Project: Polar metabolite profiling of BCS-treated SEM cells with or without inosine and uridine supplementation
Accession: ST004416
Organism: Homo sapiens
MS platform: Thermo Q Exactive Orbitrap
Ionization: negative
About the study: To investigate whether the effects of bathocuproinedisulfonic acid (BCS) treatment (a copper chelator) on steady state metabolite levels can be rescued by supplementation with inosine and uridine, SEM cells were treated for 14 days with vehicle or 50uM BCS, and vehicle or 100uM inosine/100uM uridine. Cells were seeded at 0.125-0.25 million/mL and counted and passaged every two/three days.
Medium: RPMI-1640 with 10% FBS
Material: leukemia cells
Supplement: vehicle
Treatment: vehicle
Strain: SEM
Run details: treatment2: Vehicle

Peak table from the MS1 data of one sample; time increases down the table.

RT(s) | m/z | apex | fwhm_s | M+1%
284 | 98.992 | 9.4e5 | 8 | -
289 | 137.106 | 1.2e6 | 12 | -
289 | 272.002 | 1.1e6 | 24 | -
290 | 135.031 | 1.4e6 | 21 | -
290 | 395.022 | 1.3e6 | 7 | -
291 | 423.999 | 1.5e6 | 12 | -
292 | 126.969 | 1.2e6 | 25 | -
292 | 311.168 | 9.5e5 | 66 | -
292 | 228.951 | 8.6e5 | 9 | -
292 | 292.965 | 7.9e5 | 5 | -
294 | 205.983 | 6.7e5 | 20 | -
295 | 410.959 | 1.0e6 | 38 | -
295 | 139.031 | 5.0e5 | 18 | -
296 | 201.997 | 7.1e5 | 13 | -
298 | 80.965 | 6.8e5 | 9 | -
298 | 258.031 | 5.2e5 | 8 | -
302 | 207.983 | 1.0e6 | 18 | -
303 | 153.990 | 1.0e6 | 29 | -
303 | 109.984 | 5.8e5 | 14 | -
303 | 138.944 | 5.4e5 | 7 | -
303 | 126.987 | 5.2e5 | 15 | -
305 | 198.015 | 8.6e5 | 31 | -
306 | 175.983 | 9.7e5 | 20 | -
306 | 721.159 | 9.7e5 | 25 | -
307 | 241.974 | 6.3e5 | 30 | -
307 | 258.015 | 6.1e5 | 7 | -
307 | 147.016 | 5.4e5 | 12 | -
310 | 262.983 | 1.1e6 | 22 | -
310 | 173.007 | 7.0e5 | 13 | -
311 | 395.015 | 1.5e6 | 46 | -
311 | 379.978 | 6.2e5 | 13 | -
312 | 189.980 | 8.2e5 | 12 | -
312 | 170.993 | 5.7e5 | 8 | -
313 | 257.955 | 1.4e6 | 13 | -
313 | 593.982 | 1.0e6 | 54 | -
313 | 796.939 | 6.4e5 | 8 | -
314 | 641.945 | 1.3e6 | 16 | -
314 | 76.748 | 4.6e5 | 36 | -
315 | 380.985 | 7.0e5 | 54 | -
315 | 364.991 | 6.2e5 | 8 | -
315 | 154.982 | 5.3e5 | 13 | -
317 | 813.925 | 1.5e6 | 90 | -
317 | 395.166 | 1.5e6 | 13 | -
317 | 152.985 | 1.3e6 | 6 | -
317 | 394.884 | 8.4e5 | 7 | -
317 | 306.961 | 7.1e5 | 13 | -
317 | 138.944 | 5.4e5 | 20 | -
318 | 159.031 | 1.1e6 | 7 | -
318 | 396.934 | 7.4e5 | 37 | -
318 | 88.108 | 7.0e5 | 13 | -
318 | 261.989 | 5.7e5 | 9 | -
318 | 139.031 | 5.0e5 | 10 | -
319 | 272.002 | 8.6e5 | 17 | -
320 | 305.978 | 5.4e5 | 17 | -
320 | 395.757 | 5.0e5 | 23 | -
320 | 151.995 | 4.8e5 | 22 | -
321 | 152.986 | 1.4e6 | 19 | -
321 | 307.003 | 1.1e6 | 16 | -
321 | 310.977 | 7.7e5 | 18 | -
321 | 243.985 | 4.9e5 | 16 | -
322 | 258.089 | 1.6e6 | 21 | -
322 | 377.053 | 1.4e6 | 21 | -
322 | 152.986 | 1.1e6 | 22 | -
322 | 339.200 | 7.1e5 | 16 | -
322 | 139.024 | 4.9e5 | 7 | -
324 | 363.996 | 5.8e5 | 45 | -
324 | 396.175 | 4.6e5 | 20 | -
325 | 277.990 | 9.0e5 | 45 | -
325 | 94.996 | 8.8e5 | 5 | -
325 | 394.877 | 4.6e5 | 6 | -
326 | 141.021 | 1.1e6 | 17 | -
326 | 140.992 | 4.7e5 | 22 | -
326 | 197.992 | 4.7e5 | 10 | -
326 | 233.977 | 4.2e5 | 10 | -
327 | 707.144 | 7.2e5 | 28 | -
329 | 156.002 | 2.9e5 | 7 | -
331 | 137.106 | 4.4e5 | 14 | -
332 | 258.009 | 6.4e5 | 21 | -
332 | 276.016 | 3.5e5 | 42 | -
333 | 395.022 | 8.9e5 | 30 | -
333 | 234.034 | 6.7e5 | 15 | -
333 | 208.987 | 4.1e5 | 28 | -
334 | 394.763 | 1.3e6 | 20 | -
334 | 229.993 | 4.2e5 | 21 | -
335 | 106.997 | 8.4e5 | 6 | -
335 | 612.991 | 4.1e5 | 29 | -
336 | 226.997 | 1.1e6 | 22 | -
336 | 395.037 | 4.4e5 | 9 | -
336 | 108.004 | 4.1e5 | 8 | -
336 | 214.996 | 2.5e5 | 10 | -
337 | 130.024 | 1.2e6 | 22 | -
337 | 306.840 | 3.0e5 | 12 | -
339 | 289.037 | 8.4e5 | 29 | -
340 | 83.014 | 1.5e6 | 22 | -
340 | 373.022 | 9.1e5 | 23 | -
340 | 212.076 | 5.6e5 | 12 | -
340 | 364.052 | 4.5e5 | 17 | -
340 | 141.021 | 3.6e5 | 21 | -
341 | 392.036 | 1.4e6 | 23 | -
341 | 71.014 | 1.1e6 | 22 | -
